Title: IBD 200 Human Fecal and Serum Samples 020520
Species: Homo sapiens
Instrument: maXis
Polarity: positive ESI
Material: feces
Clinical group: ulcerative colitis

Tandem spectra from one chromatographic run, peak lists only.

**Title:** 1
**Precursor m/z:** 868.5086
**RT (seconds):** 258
|m/z|INTENSITY|
|-----|-----|
|513.3215|0.05|
|515.8196|0.05|
|653.7113|0.05|
|764.5035|0.06|
|868.5120|1.00|
END

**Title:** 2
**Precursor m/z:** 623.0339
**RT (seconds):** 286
|m/z|INTENSITY|
|-----|-----|
|89.0588|0.07|
|124.0796|0.04|
|133.0834|0.06|
|331.9496|0.07|
|351.9565|0.06|
|373.9585|0.05|
|393.9716|0.14|
|413.9728|0.08|
|415.9729|0.12|
|455.9880|0.15|
|457.9848|0.06|
|475.9922|0.20|
|477.9874|0.31|
|478.9840|0.07|
|540.0059|0.95|
|541.0111|0.11|
|558.0156|0.28|
|623.0318|1.00|
END

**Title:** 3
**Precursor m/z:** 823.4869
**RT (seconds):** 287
|m/z|INTENSITY|
|-----|-----|
|250.7960|0.04|
|823.4796|1.00|
END

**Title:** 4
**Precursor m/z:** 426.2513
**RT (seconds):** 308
|m/z|INTENSITY|
|-----|-----|
|109.0956|0.05|
|186.1396|0.07|
|245.1523|0.12|
|246.1546|0.06|
|253.1535|0.09|
|271.1682|0.14|
|317.2223|0.10|
|335.2340|0.31|
|336.2385|0.11|
|353.2455|1.00|
|354.2468|0.27|
|355.2546|0.08|
|371.2560|0.26|
|372.2574|0.07|
|399.2312|0.06|
|408.2364|0.11|
|408.7356|0.06|
|409.1949|0.09|
END

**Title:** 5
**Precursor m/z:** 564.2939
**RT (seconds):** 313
|m/z|INTENSITY|
|-----|-----|
|133.9682|0.06|
|287.1331|0.05|
|548.3137|0.12|
|549.3343|0.05|
|564.2916|1.00|
END

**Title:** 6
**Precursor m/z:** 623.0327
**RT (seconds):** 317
|m/z|INTENSITY|
|-----|-----|
|289.9405|0.06|
|331.9537|0.08|
|351.9559|0.04|
|393.9695|0.11|
|411.9811|0.04|
|413.9720|0.08|
|415.9698|0.10|
|455.9859|0.12|
|457.9832|0.04|
|475.9936|0.12|
|477.9873|0.30|
|478.9843|0.03|
|540.0048|0.77|
|541.0068|0.09|
|558.0173|0.27|
|623.0325|1.00|
END

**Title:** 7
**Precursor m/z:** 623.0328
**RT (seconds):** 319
|m/z|INTENSITY|
|-----|-----|
|331.9548|0.08|
|351.9591|0.06|
|353.9518|0.04|
|393.9693|0.16|
|413.9731|0.05|
|415.9753|0.10|
|455.9883|0.14|
|457.9846|0.04|
|475.9901|0.15|
|477.9893|0.15|
|540.0057|0.78|
|541.0062|0.09|
|558.0156|0.26|
|623.0309|1.00|
END

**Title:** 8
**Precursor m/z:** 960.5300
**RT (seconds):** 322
|m/z|INTENSITY|
|-----|-----|
|141.0155|0.07|
|145.0464|0.11|
|163.0574|0.25|
|177.0374|0.11|
|203.1742|0.08|
|321.0777|0.10|
|325.1092|0.05|
|339.0899|0.07|
|405.3500|0.07|
|423.3619|0.73|
|424.3635|0.23|
|441.3707|1.00|
|442.3764|0.36|
|459.3803|0.05|
|581.3879|0.05|
|599.3923|0.24|
|600.3920|0.12|
|617.4008|0.06|
END

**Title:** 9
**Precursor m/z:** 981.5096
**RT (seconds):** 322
|m/z|INTENSITY|
|-----|-----|
|499.2325|0.02|
|614.0153|0.03|
|979.4700|0.02|
|981.5059|1.00|
END

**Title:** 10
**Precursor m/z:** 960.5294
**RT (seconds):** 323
|m/z|INTENSITY|
|-----|-----|
|141.0160|0.14|
|159.0263|0.09|
|163.0575|0.21|
|203.1764|0.08|
|221.1880|0.06|
|315.2646|0.11|
|325.1086|0.09|
|383.3302|0.06|
|405.3463|0.09|
|423.3590|0.79|
|424.3620|0.30|
|441.3716|1.00|
|442.3751|0.34|
|443.3785|0.07|
|459.3840|0.07|
|599.3953|0.23|
|600.3983|0.16|
|617.4045|0.09|
END

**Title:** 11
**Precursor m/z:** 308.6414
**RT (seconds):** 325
|m/z|INTENSITY|
|-----|-----|
|109.0592|0.18|
|121.0258|0.13|
|143.0777|0.12|
|144.0885|0.12|
|159.1133|0.19|
|163.1113|0.12|
|228.0136|0.23|
|252.1037|0.23|
|271.8788|0.12|
|272.2433|0.12|
|273.1158|0.22|
|278.1283|0.12|
|282.1285|0.56|
|291.1310|1.00|
|300.1375|0.33|
END

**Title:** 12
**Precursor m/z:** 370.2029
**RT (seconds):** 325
|m/z|INTENSITY|
|-----|-----|
|79.0532|0.19|
|105.0672|0.34|
|119.0825|0.44|
|131.0839|0.28|
|133.0993|0.36|
|145.0979|0.32|
|147.1137|0.46|
|159.1145|0.23|
|183.1140|0.22|
|185.1301|0.44|
|187.1473|0.20|
|189.1600|0.18|
|199.1483|0.30|
|213.1628|0.38|
|239.1783|0.40|
|254.1983|0.20|
|273.1829|0.26|
|355.2609|1.00|
END

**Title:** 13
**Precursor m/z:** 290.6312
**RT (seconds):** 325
|m/z|INTENSITY|
|-----|-----|
|93.0679|0.29|
|105.0662|0.24|
|107.0835|0.67|
|109.0986|0.32|
|133.0974|0.32|
|185.1288|0.37|
|206.1118|0.55|
|210.0025|0.26|
|215.1172|0.61|
|224.1220|1.00|
|226.0380|0.42|
|233.1252|0.72|
|245.0924|0.28|
|264.1114|0.37|
|269.1059|0.24|
|270.0272|0.27|
|273.1178|0.62|
|282.1243|0.83|
END

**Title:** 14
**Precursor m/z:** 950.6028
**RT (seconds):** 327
|m/z|INTENSITY|
|-----|-----|
|506.2910|0.12|
|524.2982|0.50|
|525.3028|0.12|
|526.3073|0.04|
|542.3090|1.00|
|543.3138|0.30|
|544.3174|0.09|
END

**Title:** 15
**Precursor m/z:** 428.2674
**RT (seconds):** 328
|m/z|INTENSITY|
|-----|-----|
|245.1515|0.07|
|337.2495|0.04|
|355.2611|1.00|
|356.2647|0.29|
|373.2736|0.07|
END

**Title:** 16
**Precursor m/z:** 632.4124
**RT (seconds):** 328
|m/z|INTENSITY|
|-----|-----|
|229.1599|0.04|
|355.2601|1.00|
|356.2693|0.22|
|373.2714|0.37|
|374.2794|0.18|
|393.2640|0.04|
|419.2656|0.05|
|428.2690|0.06|
|431.2740|0.04|
|432.2763|0.08|
|447.2431|0.07|
|463.2309|0.04|
|465.2539|0.09|
|466.2732|0.05|
|539.2884|0.05|
|605.2041|0.06|
|605.4029|0.04|
|614.9192|0.05|
END

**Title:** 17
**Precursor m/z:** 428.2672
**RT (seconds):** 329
|m/z|INTENSITY|
|-----|-----|
|355.2614|1.00|
|356.2644|0.23|
|373.2725|0.07|
|374.2789|0.05|
END

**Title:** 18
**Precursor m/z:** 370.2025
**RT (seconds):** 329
|m/z|INTENSITY|
|-----|-----|
|105.0678|0.19|
|107.0840|0.15|
|119.0831|0.21|
|131.0831|0.18|
|133.0990|0.23|
|145.0990|0.36|
|147.1162|0.24|
|157.0983|0.29|
|159.1148|0.31|
|171.1145|0.16|
|173.1288|0.17|
|185.1304|0.37|
|199.1455|0.32|
|213.1607|0.32|
|227.1767|0.23|
|239.1767|0.51|
|254.2008|0.36|
|355.2612|1.00|
END

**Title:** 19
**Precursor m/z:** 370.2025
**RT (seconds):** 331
|m/z|INTENSITY|
|-----|-----|
|105.0685|0.26|
|107.0830|0.26|
|119.0827|0.23|
|131.0843|0.21|
|145.0989|0.33|
|147.1136|0.24|
|159.1146|0.46|
|171.1143|0.22|
|173.1303|0.21|
|185.1292|0.42|
|199.1459|0.32|
|213.1615|0.38|
|227.1782|0.34|
|239.1781|0.62|
|245.1516|0.23|
|254.2012|0.55|
|273.1840|0.20|
|355.2601|1.00|
END

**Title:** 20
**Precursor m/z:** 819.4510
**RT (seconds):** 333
|m/z|INTENSITY|
|-----|-----|
|203.1758|0.01|
|361.0685|0.02|
|423.3645|0.01|
|427.7137|0.01|
|438.7206|0.01|
|442.3730|0.01|
|578.7405|0.01|
|817.4418|0.01|
|819.4522|1.00|
END

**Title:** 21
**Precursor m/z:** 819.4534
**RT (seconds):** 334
|m/z|INTENSITY|
|-----|-----|
|147.1124|0.01|
|189.1607|0.01|
|195.0947|0.01|
|269.0626|0.01|
|335.0276|0.01|
|361.0675|0.03|
|362.0863|0.01|
|418.7112|0.01|
|424.3594|0.01|
|427.2205|0.01|
|427.7118|0.01|
|441.3632|0.01|
|541.7476|0.01|
|578.2438|0.01|
|587.2501|0.01|
|728.9293|0.01|
|816.4462|0.01|
|819.4529|1.00|
END

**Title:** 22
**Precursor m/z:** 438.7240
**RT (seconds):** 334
|m/z|INTENSITY|
|-----|-----|
|95.0844|0.07|
|109.0996|0.07|
|135.1153|0.07|
|189.1611|0.05|
|198.0274|0.09|
|203.1779|0.07|
|207.0298|0.20|
|217.1947|0.06|
|261.0253|0.21|
|279.0370|0.24|
|335.0255|1.00|
|336.0313|0.13|
|353.0379|0.10|
|395.0476|0.08|
|413.0577|0.08|
|418.2079|0.08|
|427.2140|0.30|
|427.7152|0.12|
END

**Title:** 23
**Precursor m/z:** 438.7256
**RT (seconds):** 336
|m/z|INTENSITY|
|-----|-----|
|84.9589|0.04|
|95.0823|0.06|
|107.0832|0.10|
|121.0983|0.05|
|149.1303|0.05|
|159.1118|0.05|
|177.1600|0.05|
|201.1589|0.04|
|203.1785|0.11|
|207.0309|0.18|
|261.0276|0.18|
|279.0355|0.26|
|335.0277|1.00|
|336.0268|0.06|
|353.0352|0.18|
|427.2144|0.27|
|427.7175|0.08|
|428.2252|0.06|
END

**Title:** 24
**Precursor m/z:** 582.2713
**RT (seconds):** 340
|m/z|INTENSITY|
|-----|-----|
|85.0262|0.03|
|127.0370|0.03|
|136.0413|0.04|
|188.1469|0.02|
|515.2636|0.02|
|520.2849|0.03|
|521.2383|0.03|
|528.2391|0.03|
|538.2734|0.03|
|564.2776|0.05|
|565.2700|0.03|
|574.2622|0.03|
|582.2738|1.00|
END

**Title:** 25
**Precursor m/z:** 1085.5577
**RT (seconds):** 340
|m/z|INTENSITY|
|-----|-----|
|490.2946|0.26|
|491.2974|0.10|
|508.3051|0.31|
|509.3090|0.11|
|526.3148|0.39|
|527.3170|0.13|
|544.3262|1.00|
|545.3290|0.27|
END

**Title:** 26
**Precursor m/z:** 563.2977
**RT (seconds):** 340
|m/z|INTENSITY|
|-----|-----|
|319.2371|0.05|
|337.2510|0.22|
|338.2513|0.07|
|490.2943|1.00|
|491.2968|0.39|
|492.2993|0.08|
|508.3033|0.22|
|509.3109|0.06|
|526.3193|0.08|
|546.2528|0.04|
|548.2933|0.09|
|554.2964|0.06|
|563.2972|0.10|
END

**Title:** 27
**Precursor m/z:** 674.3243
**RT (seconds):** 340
|m/z|INTENSITY|
|-----|-----|
|337.2474|0.04|
|490.2961|0.15|
|575.2755|0.04|
|582.2726|1.00|
|583.2773|0.28|
|600.2923|0.06|
|601.7491|0.05|
|602.2545|0.05|
|627.2338|0.05|
END

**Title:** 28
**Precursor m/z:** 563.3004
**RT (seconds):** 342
|m/z|INTENSITY|
|-----|-----|
|319.2402|0.07|
|337.2505|0.29|
|338.2528|0.07|
|490.2947|1.00|
|491.2973|0.33|
|492.3009|0.05|
|508.3033|0.17|
|509.3094|0.07|
|546.2534|0.07|
|548.2941|0.08|
|554.2949|0.04|
|563.2966|0.06|
END

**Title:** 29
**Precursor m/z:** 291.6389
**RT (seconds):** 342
|m/z|INTENSITY|
|-----|-----|
|81.0688|0.87|
|91.0530|0.27|
|93.0680|0.42|
|95.0844|0.34|
|105.0669|1.00|
|107.0844|0.89|
|119.0826|0.78|
|133.0992|0.60|
|145.0991|0.45|
|147.1141|0.27|
|159.1145|0.39|
|199.1466|0.44|
|210.0040|0.46|
|226.0363|0.27|
|228.0153|0.38|
|246.0269|0.40|
|265.1249|0.27|
|274.1337|0.39|
END

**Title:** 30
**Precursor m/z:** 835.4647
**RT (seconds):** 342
|m/z|INTENSITY|
|-----|-----|
|337.2487|0.10|
|490.2932|1.00|
|491.2975|0.36|
|492.3016|0.07|
|508.3042|0.72|
|509.3069|0.24|
|510.3065|0.07|
|526.3151|0.75|
|527.3171|0.29|
|528.3181|0.05|
|544.3252|0.87|
|545.3282|0.35|
|546.3286|0.09|
|563.2968|0.06|
|563.7999|0.07|
|566.3038|0.07|
|582.2678|0.09|
END

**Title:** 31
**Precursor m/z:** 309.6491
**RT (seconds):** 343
|m/z|INTENSITY|
|-----|-----|
|81.0673|0.28|
|95.0829|0.36|
|105.0677|0.62|
|107.0845|0.35|
|119.0838|0.21|
|133.0991|0.29|
|147.1122|0.26|
|159.1132|0.29|
|161.1311|0.22|
|191.9946|0.35|
|199.1450|0.29|
|226.0361|0.37|
|228.0134|0.28|
|265.1229|0.47|
|274.1266|0.86|
|283.1372|0.43|
|292.1380|1.00|
|301.1427|0.40|
END

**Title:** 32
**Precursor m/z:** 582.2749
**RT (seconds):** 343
|m/z|INTENSITY|
|-----|-----|
|423.1494|0.01|
|539.7542|0.01|
|573.2686|0.01|
|575.7728|0.01|
|582.2736|1.00|
END

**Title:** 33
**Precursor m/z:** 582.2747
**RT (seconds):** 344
|m/z|INTENSITY|
|-----|-----|
|142.9387|0.01|
|489.1810|0.01|
|507.1100|0.01|
|564.2769|0.01|
|582.2733|1.00|
END

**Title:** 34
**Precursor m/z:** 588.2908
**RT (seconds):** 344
|m/z|INTENSITY|
|-----|-----|
|159.1172|0.03|
|213.1619|0.03|
|319.2358|0.03|
|337.2534|0.04|
|484.9735|0.03|
|490.2849|0.04|
|532.2321|0.03|
|534.2665|0.10|
|537.2319|0.03|
|544.2902|0.03|
|552.2736|0.28|
|553.2820|0.12|
|554.2652|0.03|
|558.0157|0.03|
|582.2744|0.03|
|586.2736|0.05|
|588.2897|1.00|
END

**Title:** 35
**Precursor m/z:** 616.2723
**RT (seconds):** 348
|m/z|INTENSITY|
|-----|-----|
|121.0978|0.19|
|136.9196|0.36|
|154.9288|0.21|
|172.9371|0.20|
|195.9555|0.29|
|213.9666|0.19|
|393.9743|0.16|
|395.2220|0.87|
|413.2308|1.00|
|414.2332|0.22|
|431.2427|0.33|
|432.2460|0.28|
|477.9896|0.36|
|493.1915|0.90|
|511.2038|0.80|
|512.2034|0.31|
|540.0051|0.54|
|558.0274|0.30|
END

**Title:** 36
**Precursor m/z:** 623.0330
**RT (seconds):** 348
|m/z|INTENSITY|
|-----|-----|
|228.9666|0.04|
|289.9384|0.05|
|331.9548|0.04|
|351.9619|0.06|
|373.9649|0.04|
|393.9707|0.09|
|413.9810|0.07|
|415.9709|0.09|
|455.9874|0.14|
|457.9854|0.07|
|475.9949|0.15|
|477.9872|0.22|
|478.9838|0.05|
|540.0043|0.68|
|541.0117|0.11|
|558.0167|0.17|
|623.0308|1.00|
END

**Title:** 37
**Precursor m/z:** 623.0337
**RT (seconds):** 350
|m/z|INTENSITY|
|-----|-----|
|287.9486|0.04|
|289.9432|0.08|
|331.9560|0.07|
|351.9575|0.06|
|353.9537|0.07|
|373.9669|0.04|
|393.9695|0.17|
|395.9649|0.04|
|413.9747|0.09|
|415.9697|0.13|
|455.9858|0.15|
|457.9782|0.04|
|475.9933|0.15|
|477.9905|0.23|
|540.0047|0.82|
|541.0103|0.14|
|558.0189|0.28|
|623.0321|1.00|
END

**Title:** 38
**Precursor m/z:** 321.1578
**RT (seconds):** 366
|m/z|INTENSITY|
|-----|-----|
|105.0700|0.21|
|190.9907|0.28|
|205.1067|0.16|
|233.1207|0.17|
|265.1215|0.26|
|283.1310|0.57|
|292.1414|1.00|
|301.1441|0.87|
|302.1474|0.23|
END

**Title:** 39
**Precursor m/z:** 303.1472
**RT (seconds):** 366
|m/z|INTENSITY|
|-----|-----|
|107.0853|0.16|
|109.0977|0.16|
|119.0829|0.16|
|121.0988|0.26|
|131.0836|0.17|
|135.1152|0.21|
|136.0396|0.22|
|145.0988|0.18|
|149.1300|0.19|
|166.0154|0.15|
|184.0240|0.15|
|202.0317|0.14|
|228.0163|0.29|
|274.1273|0.53|
|280.0767|0.17|
|283.1332|0.69|
|292.1386|1.00|
|301.1441|0.70|
END

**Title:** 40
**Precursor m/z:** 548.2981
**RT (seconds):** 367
|m/z|INTENSITY|
|-----|-----|
|199.9749|0.02|
|492.3130|0.03|
|510.0900|0.03|
|513.2778|0.03|
|530.2931|0.09|
|531.2904|0.04|
|532.3008|0.11|
|533.3007|0.04|
|548.2984|1.00|
END

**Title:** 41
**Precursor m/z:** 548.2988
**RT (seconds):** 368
|m/z|INTENSITY|
|-----|-----|
|161.1311|0.07|
|322.2390|0.04|
|339.2708|0.06|
|492.3138|0.06|
|530.2745|0.07|
|532.3011|0.18|
|548.2980|1.00|
END

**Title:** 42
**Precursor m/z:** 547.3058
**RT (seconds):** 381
|m/z|INTENSITY|
|-----|-----|
|201.1607|0.07|
|316.1505|0.04|
|339.2650|0.12|
|340.2689|0.05|
|492.3101|1.00|
|493.3137|0.36|
|494.3110|0.05|
|510.3218|0.07|
|520.2889|0.14|
|520.7875|0.06|
|530.2542|0.05|
|532.3032|0.18|
END

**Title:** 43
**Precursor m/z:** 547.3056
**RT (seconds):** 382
|m/z|INTENSITY|
|-----|-----|
|175.1450|0.06|
|201.1605|0.05|
|215.1758|0.05|
|236.0893|0.08|
|316.1530|0.04|
|321.2556|0.05|
|339.2664|0.15|
|492.3097|1.00|
|493.3134|0.38|
|494.3153|0.06|
|510.3235|0.09|
|520.2903|0.11|
|520.7918|0.08|
|521.2911|0.06|
|530.2590|0.04|
|532.3017|0.31|
|533.3068|0.05|
END

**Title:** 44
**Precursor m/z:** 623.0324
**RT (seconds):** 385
|m/z|INTENSITY|
|-----|-----|
|331.9553|0.07|
|351.9571|0.09|
|393.9690|0.16|
|413.9771|0.07|
|415.9755|0.10|
|455.9867|0.18|
|457.9847|0.06|
|475.9967|0.17|
|477.9870|0.28|
|540.0047|0.89|
|541.0075|0.12|
|558.0194|0.23|
|623.0328|1.00|
END

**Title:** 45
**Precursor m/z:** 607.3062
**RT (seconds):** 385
|m/z|INTENSITY|
|-----|-----|
|492.3282|0.05|
|530.2637|0.05|
|548.2692|0.16|
|549.2653|0.05|
|566.2787|0.67|
|567.2843|0.18|
|568.3019|0.06|
|584.2894|0.62|
|585.2405|0.06|
|585.2919|0.18|
|602.2972|1.00|
|603.3135|0.22|
|604.3126|0.05|
END

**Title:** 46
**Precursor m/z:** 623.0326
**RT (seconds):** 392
|m/z|INTENSITY|
|-----|-----|
|290.9244|0.06|
|331.9506|0.07|
|351.9621|0.05|
|373.9644|0.05|
|393.9687|0.16|
|413.9790|0.08|
|415.9721|0.10|
|455.9842|0.17|
|457.9823|0.04|
|475.9922|0.17|
|477.9878|0.29|
|540.0063|0.85|
|541.0111|0.12|
|558.0161|0.27|
|623.0317|1.00|
END

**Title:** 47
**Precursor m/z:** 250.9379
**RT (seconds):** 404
|m/z|INTENSITY|
|-----|-----|
|56.9638|0.12|
|84.9579|1.00|
|95.0865|0.09|
|112.9901|0.13|
|130.9995|0.26|
|139.0051|0.15|
|140.9148|0.08|
|148.8981|0.07|
|149.0084|0.20|
|150.8897|0.13|
|157.0135|0.09|
|158.9242|0.11|
|184.9528|0.08|
|203.0553|0.07|
|208.9429|0.07|
|216.9198|0.07|
|218.9444|0.08|
|222.9674|0.08|
END

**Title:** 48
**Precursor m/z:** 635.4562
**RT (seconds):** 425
|m/z|INTENSITY|
|-----|-----|
|261.1002|0.06|
|319.1902|0.07|
|337.2024|0.59|
|338.2073|0.14|
|355.2133|1.00|
|356.2159|0.22|
|373.2261|0.12|
|635.4548|0.05|
END

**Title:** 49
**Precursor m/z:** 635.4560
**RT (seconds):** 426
|m/z|INTENSITY|
|-----|-----|
|225.0755|0.04|
|243.0913|0.05|
|319.1924|0.05|
|337.2042|0.59|
|338.2064|0.09|
|355.2132|1.00|
|356.2159|0.25|
|373.2213|0.08|
|635.4550|0.05|
END

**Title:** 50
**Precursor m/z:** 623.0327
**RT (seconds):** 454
|m/z|INTENSITY|
|-----|-----|
|248.9771|0.04|
|269.9322|0.04|
|331.9496|0.09|
|333.9483|0.05|
|351.9538|0.04|
|393.9645|0.15|
|413.9755|0.11|
|415.9697|0.10|
|455.9866|0.16|
|457.9856|0.07|
|475.9913|0.14|
|476.9895|0.04|
|477.9903|0.31|
|540.0053|0.93|
|541.0090|0.18|
|558.0178|0.34|
|602.0223|0.04|
|623.0305|1.00|
END

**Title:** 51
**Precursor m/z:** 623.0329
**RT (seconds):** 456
|m/z|INTENSITY|
|-----|-----|
|289.9397|0.06|
|331.9512|0.06|
|351.9593|0.05|
|393.9670|0.15|
|413.9771|0.12|
|415.9711|0.12|
|455.9875|0.12|
|457.9815|0.07|
|475.9906|0.11|
|477.9853|0.29|
|540.0044|0.92|
|541.0120|0.15|
|558.0154|0.24|
|559.0245|0.07|
|623.0331|1.00|
END

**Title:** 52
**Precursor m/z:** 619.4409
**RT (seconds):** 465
|m/z|INTENSITY|
|-----|-----|
|125.9893|0.06|
|289.9399|0.10|
|291.9368|0.06|
|331.9505|0.12|
|351.9604|0.06|
|391.9744|0.06|
|393.9683|0.21|
|413.9695|0.10|
|415.9736|0.08|
|455.9858|0.13|
|457.9736|0.06|
|475.9914|0.15|
|477.9879|0.33|
|540.0078|1.00|
|541.0046|0.07|
|558.0174|0.25|
|602.0292|0.08|
|619.4398|0.32|
END

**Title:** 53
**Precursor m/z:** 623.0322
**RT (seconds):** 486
|m/z|INTENSITY|
|-----|-----|
|125.9890|0.06|
|289.9430|0.05|
|291.9354|0.05|
|331.9552|0.09|
|351.9563|0.07|
|393.9672|0.17|
|413.9743|0.12|
|415.9699|0.12|
|455.9894|0.10|
|457.9810|0.08|
|475.9942|0.20|
|477.9883|0.34|
|478.9993|0.05|
|540.0061|0.92|
|541.0059|0.11|
|558.0207|0.36|
|623.0313|1.00|
END

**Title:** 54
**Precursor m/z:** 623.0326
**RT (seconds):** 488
|m/z|INTENSITY|
|-----|-----|
|289.9349|0.06|
|331.9499|0.09|
|352.9508|0.04|
|393.9694|0.16|
|413.9733|0.13|
|415.9674|0.10|
|455.9826|0.13|
|475.9900|0.14|
|477.9884|0.33|
|478.9900|0.06|
|540.0056|0.95|
|541.0062|0.10|
|558.0161|0.27|
|623.0305|1.00|
END

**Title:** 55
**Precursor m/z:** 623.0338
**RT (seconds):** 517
|m/z|INTENSITY|
|-----|-----|
|125.9880|0.04|
|269.9370|0.05|
|289.9454|0.06|
|331.9499|0.08|
|333.9464|0.05|
|351.9590|0.08|
|393.9691|0.20|
|394.9669|0.04|
|395.9645|0.04|
|413.9747|0.13|
|415.9715|0.10|
|455.9852|0.18|
|475.9932|0.16|
|477.9891|0.25|
|540.0048|0.85|
|541.0129|0.10|
|558.0177|0.31|
|623.0319|1.00|
END

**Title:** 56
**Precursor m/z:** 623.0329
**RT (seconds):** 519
|m/z|INTENSITY|
|-----|-----|
|289.9365|0.05|
|331.9489|0.05|
|351.9622|0.05|
|393.9698|0.13|
|413.9745|0.05|
|415.9715|0.13|
|455.9856|0.20|
|475.9944|0.12|
|477.9875|0.30|
|540.0045|0.70|
|541.0085|0.12|
|558.0187|0.21|
|623.0330|1.00|
END

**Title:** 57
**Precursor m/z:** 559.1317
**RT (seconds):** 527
|m/z|INTENSITY|
|-----|-----|
|226.0490|0.04|
|559.1344|1.00|
END

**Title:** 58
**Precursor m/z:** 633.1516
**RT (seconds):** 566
|m/z|INTENSITY|
|-----|-----|
|137.0559|0.02|
|225.0571|0.02|
|301.0557|0.02|
|357.0631|0.06|
|633.1483|1.00|
END

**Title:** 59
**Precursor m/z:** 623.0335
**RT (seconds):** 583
|m/z|INTENSITY|
|-----|-----|
|331.9556|0.06|
|391.9699|0.04|
|393.9721|0.08|
|413.9753|0.07|
|415.9698|0.06|
|455.9815|0.13|
|475.9934|0.15|
|477.9866|0.31|
|540.0051|0.80|
|541.0082|0.08|
|558.0121|0.21|
|623.0330|1.00|
END

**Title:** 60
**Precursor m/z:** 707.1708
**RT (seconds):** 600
|m/z|INTENSITY|
|-----|-----|
|355.0657|0.03|
|356.0706|0.04|
|357.0612|0.03|
|359.0253|0.03|
|373.0861|0.03|
|707.1715|1.00|
END
